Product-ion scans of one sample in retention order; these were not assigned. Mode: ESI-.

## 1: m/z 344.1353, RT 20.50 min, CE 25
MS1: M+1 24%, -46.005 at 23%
208.0647  999
241.7904  448
252.0213  452
261.2208  444
300.0047  436
301.2068  886

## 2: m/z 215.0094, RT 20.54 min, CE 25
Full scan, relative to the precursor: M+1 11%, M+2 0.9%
214.9598  9
215.0092  999
215.1276  10

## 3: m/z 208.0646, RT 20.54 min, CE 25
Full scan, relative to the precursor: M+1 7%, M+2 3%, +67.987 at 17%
79.9563  14
80.9318  13
110.9445  13
122.0238  21
144.9043  15
164.1073  26
208.0643  999

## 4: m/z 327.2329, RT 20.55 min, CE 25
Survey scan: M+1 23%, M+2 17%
75.0076  363
93.0936  303
109.0553  238
128.9595  231
146.9003  256
168.0663  269
209.9031  293
229.7667  417
242.9427  269
264.3128  232
283.2418  752
301.2293  420
327.2285  999

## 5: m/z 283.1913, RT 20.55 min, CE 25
215.0090  125
239.2012  113
240.8691  102
265.1811  182
283.1938  999

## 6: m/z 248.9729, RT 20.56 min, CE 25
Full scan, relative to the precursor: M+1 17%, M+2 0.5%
112.9846  189
248.9729  999

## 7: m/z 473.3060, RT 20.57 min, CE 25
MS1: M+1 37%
144.9069  113
252.1349  113
273.3023  114
288.0560  126
301.2347  339
473.3057  999

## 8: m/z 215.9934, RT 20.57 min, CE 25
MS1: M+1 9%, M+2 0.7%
144.0082  18
215.9929  999

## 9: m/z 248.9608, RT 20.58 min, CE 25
112.9846  999

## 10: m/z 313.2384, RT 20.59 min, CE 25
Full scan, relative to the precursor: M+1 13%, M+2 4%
75.0075  999
87.0793  41
168.0468  60
230.0057  51
255.2324  274
269.2105  117
280.9152  86
295.2296  59
313.2380  571

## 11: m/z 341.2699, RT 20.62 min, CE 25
75.0076  999
75.0816  143
283.2646  227
297.2438  509
301.2150  328
301.2493  166
341.2707  206

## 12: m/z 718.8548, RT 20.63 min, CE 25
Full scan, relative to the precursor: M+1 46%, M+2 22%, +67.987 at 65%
84.9010  313
110.9384  335
174.9557  495
242.9446  999
301.2009  647
301.2376  654
310.9314  601
473.9905  331
524.7580  288
618.6737  328

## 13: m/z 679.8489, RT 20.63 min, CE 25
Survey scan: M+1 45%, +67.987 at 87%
89.8041  236
98.2762  254
110.9468  213
116.4049  191
118.6297  223
124.6329  203
141.3543  219
321.3922  259
339.9120  999

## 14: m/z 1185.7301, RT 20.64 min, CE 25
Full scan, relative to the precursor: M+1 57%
88.0231  346
112.9844  684
152.9951  999
279.2334  613
301.2101  554
415.2273  370
433.2346  446
440.7831  337
1185.7456  605

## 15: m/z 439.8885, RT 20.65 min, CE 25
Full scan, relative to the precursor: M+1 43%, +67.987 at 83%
96.9899  295
182.0193  321
235.9268  999
301.2254  696
389.1815  436

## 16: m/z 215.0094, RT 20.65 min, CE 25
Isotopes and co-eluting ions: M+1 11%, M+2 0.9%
214.9598  7
215.0092  999
215.0481  6
215.0573  6
215.1272  10

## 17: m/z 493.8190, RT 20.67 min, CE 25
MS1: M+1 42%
77.9498  682
168.0583  804
218.8897  644
282.9860  731
301.2299  999
340.1037  781
401.8064  793
426.1481  759

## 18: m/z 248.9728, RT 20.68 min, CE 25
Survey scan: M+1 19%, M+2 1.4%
112.9846  321
248.9729  999

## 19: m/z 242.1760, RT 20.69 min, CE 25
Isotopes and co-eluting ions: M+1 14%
174.9550  220
225.1499  83
242.1756  999

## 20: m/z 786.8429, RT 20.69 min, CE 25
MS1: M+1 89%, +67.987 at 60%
86.0540  513
154.1086  567
194.9007  552
230.8155  653
242.9438  999
294.9570  688
310.9301  727
378.9230  846
457.6697  536
699.4940  926
752.9708  617
767.7421  650

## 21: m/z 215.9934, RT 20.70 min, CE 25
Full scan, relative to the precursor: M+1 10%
144.0080  20
215.9929  999

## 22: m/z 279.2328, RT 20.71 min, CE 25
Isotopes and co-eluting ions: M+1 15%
227.8703  59
279.2328  999

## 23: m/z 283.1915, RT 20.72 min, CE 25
215.0095  117
221.1907  151
265.1790  165
283.1935  999

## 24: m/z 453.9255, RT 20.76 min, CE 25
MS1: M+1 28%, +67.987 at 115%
110.9320  174
112.9845  999
113.9879  354
124.0079  168
168.0457  190
249.9629  216
276.3163  186
301.2018  311
301.2412  309
446.2674  176

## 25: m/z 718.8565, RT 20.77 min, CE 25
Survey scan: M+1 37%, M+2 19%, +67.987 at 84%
130.8556  176
144.9022  180
174.9554  495
191.8560  177
242.9440  999
255.2327  201
301.2182  224
310.9315  366
378.9181  222
554.7973  181

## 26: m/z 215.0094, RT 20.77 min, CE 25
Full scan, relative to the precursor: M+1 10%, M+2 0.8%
214.9608  6
214.9702  5
215.0091  999
215.0482  5
215.0582  8
215.1270  8

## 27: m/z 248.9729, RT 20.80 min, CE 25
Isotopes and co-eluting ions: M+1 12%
112.9846  243
248.9729  999

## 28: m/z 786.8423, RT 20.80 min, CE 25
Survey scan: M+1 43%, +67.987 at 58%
80.0033  342
174.9556  435
242.9436  999
279.2375  314
301.2267  441
310.9283  657

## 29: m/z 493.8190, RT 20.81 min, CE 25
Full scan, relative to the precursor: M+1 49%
78.6772  560
97.8147  561
98.2798  553
138.1961  441
322.1846  423
401.8099  999

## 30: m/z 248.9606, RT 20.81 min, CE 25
112.9846  999

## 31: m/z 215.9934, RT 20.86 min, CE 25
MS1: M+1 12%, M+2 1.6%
144.0080  22
215.9930  999

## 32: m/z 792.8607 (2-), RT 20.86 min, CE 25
112.9845  492
144.9112  96
180.9731  204
231.3372  106
248.9604  999
283.2656  129
316.9479  906
329.2456  189
384.9332  535
427.3563  92
452.9246  235
520.9105  108
952.5764  99
1064.4941  91

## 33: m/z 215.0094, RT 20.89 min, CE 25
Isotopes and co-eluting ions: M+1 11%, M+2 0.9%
214.9610  6
214.9704  6
215.0092  999
215.0587  8
215.1274  11

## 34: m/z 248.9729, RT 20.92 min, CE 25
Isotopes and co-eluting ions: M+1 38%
112.9846  159
248.9729  999

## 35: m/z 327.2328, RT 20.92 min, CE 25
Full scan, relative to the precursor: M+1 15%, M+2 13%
228.7533  337
283.2431  687
301.2190  317
327.2286  999

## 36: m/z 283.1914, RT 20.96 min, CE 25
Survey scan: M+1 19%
102.9147  87
113.0421  107
221.1902  133
265.1812  216
283.1936  999

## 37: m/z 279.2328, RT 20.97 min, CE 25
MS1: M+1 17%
92.0543  25
279.2327  999

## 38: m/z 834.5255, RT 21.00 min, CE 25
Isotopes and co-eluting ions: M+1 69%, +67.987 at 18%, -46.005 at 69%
152.9952  347
176.9662  205
279.0566  195
283.2646  999
301.2176  725
303.2323  516
311.2236  259
405.9988  221
419.2564  296
747.5019  397
766.5283  379
774.5236  418
784.0576  260

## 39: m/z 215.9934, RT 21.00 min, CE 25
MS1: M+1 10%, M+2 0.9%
144.0080  21
215.9934  999

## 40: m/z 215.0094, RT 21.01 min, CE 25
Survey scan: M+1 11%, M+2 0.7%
214.9595  8
215.0092  999
215.0482  6
215.0572  6
215.1279  9

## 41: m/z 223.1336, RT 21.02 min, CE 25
161.8843  260
162.8927  500
179.1075  470
181.1222  278
190.8880  410
223.1334  999

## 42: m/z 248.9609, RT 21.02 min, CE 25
112.9846  999
154.9725  45

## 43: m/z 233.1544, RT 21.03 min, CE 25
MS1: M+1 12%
94.9683  22
97.0650  42
99.9247  28
100.9249  48
116.9195  33
145.9222  24
159.0653  91
188.9417  61
233.1542  999

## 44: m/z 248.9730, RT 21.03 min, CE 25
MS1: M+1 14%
112.9845  146
248.9728  999

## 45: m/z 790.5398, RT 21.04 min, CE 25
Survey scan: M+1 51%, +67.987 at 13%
86.9190  120
110.9457  83
140.0111  85
168.0666  92
255.2321  220
281.2457  89
283.2695  616
298.7829  85
301.2079  128
301.2400  125
327.2322  999
480.3123  86
694.3056  94
790.5337  516

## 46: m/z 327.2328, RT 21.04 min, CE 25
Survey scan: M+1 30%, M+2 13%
75.0075  426
89.9492  363
229.1961  501
283.2423  851
301.1986  431
301.2326  999

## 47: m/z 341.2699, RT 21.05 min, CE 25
75.0074  999
110.9417  197
199.0068  201
247.9195  211
283.2632  403
297.2433  513
341.2669  281

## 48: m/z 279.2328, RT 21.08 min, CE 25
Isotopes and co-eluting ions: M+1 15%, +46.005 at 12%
279.1274  33
279.1606  53
279.1993  27
279.2328  999

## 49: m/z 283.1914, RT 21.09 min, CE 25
79.0409  82
169.0847  105
221.1907  101
231.1660  120
239.2001  114
265.1809  238
283.1936  999

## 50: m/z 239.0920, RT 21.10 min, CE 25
82.1002  316
102.9557  863
195.1017  449
195.1384  836
195.1760  311
206.9419  375
227.1480  466
227.1725  999
239.0930  832

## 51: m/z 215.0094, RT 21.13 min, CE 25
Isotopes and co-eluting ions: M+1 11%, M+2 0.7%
214.9597  9
215.0092  999
215.0477  7
215.1277  10

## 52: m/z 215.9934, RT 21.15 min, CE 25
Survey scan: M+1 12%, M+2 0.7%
144.0079  18
215.9931  999

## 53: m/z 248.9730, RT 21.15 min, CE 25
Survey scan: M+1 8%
112.9846  92
154.9729  8
248.9729  999

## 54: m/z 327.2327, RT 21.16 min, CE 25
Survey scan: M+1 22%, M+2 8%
269.2109  489
283.2418  999
301.2373  860

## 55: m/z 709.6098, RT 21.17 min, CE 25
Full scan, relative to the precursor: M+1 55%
76.5145  823
91.0755  823
114.8026  879
118.5644  797
210.5115  802
230.5485  999
436.4424  944

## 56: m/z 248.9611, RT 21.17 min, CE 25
112.9846  999
154.9729  75

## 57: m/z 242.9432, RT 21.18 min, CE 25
146.9606  225
174.9554  999
225.1492  73

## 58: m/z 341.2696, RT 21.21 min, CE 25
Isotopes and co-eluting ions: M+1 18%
75.0076  999
96.1354  188
139.8704  215
283.2640  427
297.2430  846
301.2372  290
341.2722  233

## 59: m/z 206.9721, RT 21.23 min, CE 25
118.9920  193
121.0286  27
162.9820  999
163.0761  21
163.1119  22
164.8941  69
206.9725  408

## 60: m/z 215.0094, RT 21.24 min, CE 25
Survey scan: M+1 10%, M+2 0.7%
214.9597  8
215.0092  999
215.0479  7
215.0572  6
215.1276  10

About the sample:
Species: Mus musculus
Instrument: Thermo Q Exactive Plus Orbitrap
Genotype: wild type
Material: liver
Method: negative mode, reversed phase C18
Treatment: 24 h fasting, no NAC
Run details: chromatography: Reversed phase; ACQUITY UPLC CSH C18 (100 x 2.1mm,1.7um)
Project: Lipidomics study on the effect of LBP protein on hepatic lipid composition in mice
